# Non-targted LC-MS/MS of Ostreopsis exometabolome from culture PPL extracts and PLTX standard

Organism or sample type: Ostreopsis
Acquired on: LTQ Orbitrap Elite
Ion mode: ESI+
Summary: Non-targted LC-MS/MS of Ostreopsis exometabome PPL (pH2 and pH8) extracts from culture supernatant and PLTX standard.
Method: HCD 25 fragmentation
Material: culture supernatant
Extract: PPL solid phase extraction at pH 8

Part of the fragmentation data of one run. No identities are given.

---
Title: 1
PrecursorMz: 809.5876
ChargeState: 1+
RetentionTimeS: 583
masses: [257.2259, 294.2780, 480.2946, 481.2985, 550.4980, 568.5073, 569.5107, 586.5175, 587.5212, 613.4042, 773.5674, 791.5759, 792.5792, 793.5830]
heights: [745, 595, 2959, 725, 736, 3218, 1229, 1586, 730, 1141, 669, 10000, 6157, 1529]

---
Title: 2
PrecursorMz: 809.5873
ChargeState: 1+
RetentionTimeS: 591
masses: [257.2259, 480.2948, 481.2982, 550.4970, 568.5079, 569.5107, 586.5183, 587.5218, 613.4050, 773.5681, 791.5767, 792.5800, 793.5830, 807.5426]
heights: [606, 2494, 662, 664, 2625, 1028, 1422, 625, 983, 656, 10000, 6411, 1448, 1741]

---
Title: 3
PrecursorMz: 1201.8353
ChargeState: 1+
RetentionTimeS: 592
masses: [1199.8199, 1201.8353]
heights: [206, 10000]

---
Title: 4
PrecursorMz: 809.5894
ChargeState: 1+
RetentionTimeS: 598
masses: [257.2256, 294.2787, 480.2949, 481.2983, 550.4975, 568.5080, 569.5110, 586.5189, 587.5222, 613.4052, 773.5678, 791.5766, 792.5801, 793.5839]
heights: [656, 509, 2551, 768, 682, 2749, 993, 1404, 591, 1074, 601, 10000, 6567, 1405]

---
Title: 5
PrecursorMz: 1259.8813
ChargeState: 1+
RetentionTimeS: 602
masses: [1257.8608, 1259.8754]
heights: [333, 10000]

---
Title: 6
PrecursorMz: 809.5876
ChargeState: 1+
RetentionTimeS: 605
masses: [257.2257, 294.2780, 480.2948, 481.2978, 550.4965, 568.5078, 569.5097, 586.5182, 587.5209, 613.4044, 773.5663, 791.5762, 792.5795, 793.5845]
heights: [544, 456, 2094, 483, 525, 2317, 797, 1139, 569, 819, 509, 10000, 6465, 500]

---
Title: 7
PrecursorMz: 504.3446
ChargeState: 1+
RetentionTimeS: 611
masses: [239.0940, 294.1878, 299.0610, 300.0626, 359.0286, 359.2050, 360.2098, 415.0361, 416.0378, 484.3488, 485.2499, 485.3473, 486.3470, 487.3542]
heights: [803, 748, 10000, 1887, 1555, 859, 782, 3623, 1009, 1550, 1207, 8027, 9741, 1295]

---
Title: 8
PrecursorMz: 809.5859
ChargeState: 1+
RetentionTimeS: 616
masses: [257.2252, 294.2768, 480.2943, 481.2982, 550.4963, 568.5065, 569.5098, 586.5172, 587.5214, 593.3655, 613.4027, 773.5640, 791.5751, 792.5787]
heights: [582, 332, 1997, 425, 419, 1997, 637, 1127, 420, 329, 836, 525, 10000, 5776]

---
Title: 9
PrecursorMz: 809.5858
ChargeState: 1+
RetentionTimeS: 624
masses: [257.2259, 294.2790, 480.2944, 481.2970, 550.4974, 568.5067, 569.5089, 586.5175, 587.5222, 613.4037, 614.4089, 773.5666, 791.5760, 792.5792]
heights: [562, 419, 2134, 419, 457, 2172, 662, 1132, 469, 795, 264, 446, 10000, 6328]

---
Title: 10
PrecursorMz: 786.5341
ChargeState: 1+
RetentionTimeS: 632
masses: [124.0867, 125.0902, 495.2647, 496.2676, 551.3275, 552.3300, 607.3899, 608.3937, 663.4532, 664.4595]
heights: [10000, 402, 1012, 208, 2217, 598, 1652, 447, 431, 114]

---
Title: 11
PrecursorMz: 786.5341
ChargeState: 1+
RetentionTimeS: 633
masses: [551.3271, 607.3902, 608.3944, 663.4526, 664.4560, 665.4590, 772.8547, 784.7354]
heights: [309, 1957, 446, 10000, 3750, 290, 279, 236]

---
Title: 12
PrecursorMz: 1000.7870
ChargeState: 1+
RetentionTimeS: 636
masses: [439.2032, 495.2654, 496.2687, 497.2718, 551.3279, 552.3312, 553.3338, 607.3905, 608.3937, 609.3972, 663.4529, 664.4568, 665.4595]
heights: [227, 4731, 1743, 207, 10000, 4116, 586, 6992, 3308, 598, 1836, 935, 193]
